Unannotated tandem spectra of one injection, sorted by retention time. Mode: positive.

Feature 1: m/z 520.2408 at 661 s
86.0948 5
157.0849 5
203.1038 6
321.1179 6
358.0407 10
370.1719 5
392.1793 12
399.8231 8
431.2314 5
449.2224 5
455.2890 6
458.7180 11
480.2323 4
480.7506 4
488.1781 5
502.2507 100
502.7538 42
502.9883 4

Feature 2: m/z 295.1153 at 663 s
84.9615 67
101.1106 24
139.0746 27
187.0412 30
195.0589 29
207.1002 66
213.8584 34
215.0352 24
216.9352 23
216.9980 32
232.9493 30
244.9009 38
244.9975 29
250.1922 26
267.0502 39
267.1061 35
276.9595 26
295.1122 100

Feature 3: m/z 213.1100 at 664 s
79.0503 45
88.9776 27
89.0394 65
95.0107 19
118.9810 49
122.0556 27
130.9219 28
133.0017 22
134.9442 33
150.9601 79
154.1235 17
163.0153 100
177.0300 31
180.9550 38
182.9373 58
194.9064 18
195.0387 60
213.1108 94

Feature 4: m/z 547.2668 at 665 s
189.0439 4
233.0704 7
277.0980 5
303.1138 4
321.1208 3
392.1863 4
414.6937 3
436.2104 2
436.7134 3
458.2268 6
480.2353 3
502.2489 22
502.7524 5
515.5332 3
524.2631 100
524.7665 42
525.2667 3
537.7795 3

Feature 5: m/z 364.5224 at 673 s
67.0177 24
89.0601 100
189.0386 17
196.0862 31
210.8810 14
262.1237 37
263.1276 13
277.1010 18
279.1510 15
284.1348 24
286.8495 10
302.0303 14
306.1501 24
315.6856 27
333.2248 10
337.1554 12
354.1862 21

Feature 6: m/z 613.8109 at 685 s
405.1922 1
568.2863 1
590.3063 42
590.8062 18
591.1116 1
591.3080 8
608.9960 1
612.2426 2
613.8107 100

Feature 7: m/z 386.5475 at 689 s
64.0060 22
89.0600 100
102.0408 21
130.0439 21
131.0608 72
133.0864 32
134.0872 14
144.0755 13
146.0723 20
166.0821 16
177.1114 23
196.0880 19
240.1158 16
259.0827 12
262.1274 26
292.1405 14
306.1557 24
327.9852 15

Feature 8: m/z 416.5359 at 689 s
372.0790 5
379.9807 6
384.1929 3
401.1685 32
401.2022 100
401.8521 32
401.9259 3
402.3738 7
402.8251 7

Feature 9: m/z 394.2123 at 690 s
89.0596 20
133.0834 8
144.0753 4
174.0717 2
177.1123 6
196.0835 4
205.0877 2
218.0966 2
227.0993 2
232.1183 3
233.0696 2
240.1169 4
262.1201 1
293.1372 2
350.6821 3
365.1462 2
379.8604 3
394.2088 100

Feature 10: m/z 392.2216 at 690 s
90.0630 2
203.0725 1
262.1225 1
262.1442 1
323.1134 1
359.8912 1
359.9651 1
380.7344 2
381.2250 3
381.8841 2
382.6644 1
383.7369 1
387.2574 1
387.3162 1
392.2233 100

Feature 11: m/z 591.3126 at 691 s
131.0655 2
133.0827 7
177.1113 3
239.1426 1
243.1545 3
252.1647 4
472.4827 5
531.6057 6
553.8118 1
560.8363 3
561.3433 3
568.7952 8
572.8704 1
582.8506 2
583.0588 7
588.3896 7
588.4893 4
591.3107 100

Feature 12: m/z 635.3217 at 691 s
189.0437 3
233.0709 5
277.0956 6
502.7621 2
537.2742 3
568.2910 3
590.3046 10
590.8034 5
612.3193 100
612.8210 61
613.3206 4

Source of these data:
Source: Mus musculus
MS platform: 6545 Q-TOF LC/MS
Treatment: sham (no EV treatment)
Material: bronchoalveolar lavage fluid
Latitude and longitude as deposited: 40.00 N, 83.02 W
Health: ARDS model
Extract: chloroform-methanol-water (1:3:1)
Dataset: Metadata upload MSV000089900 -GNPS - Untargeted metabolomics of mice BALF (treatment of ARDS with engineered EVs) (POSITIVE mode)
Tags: BALF, Mouse, ARDS, Extracellular vesicles
MassIVE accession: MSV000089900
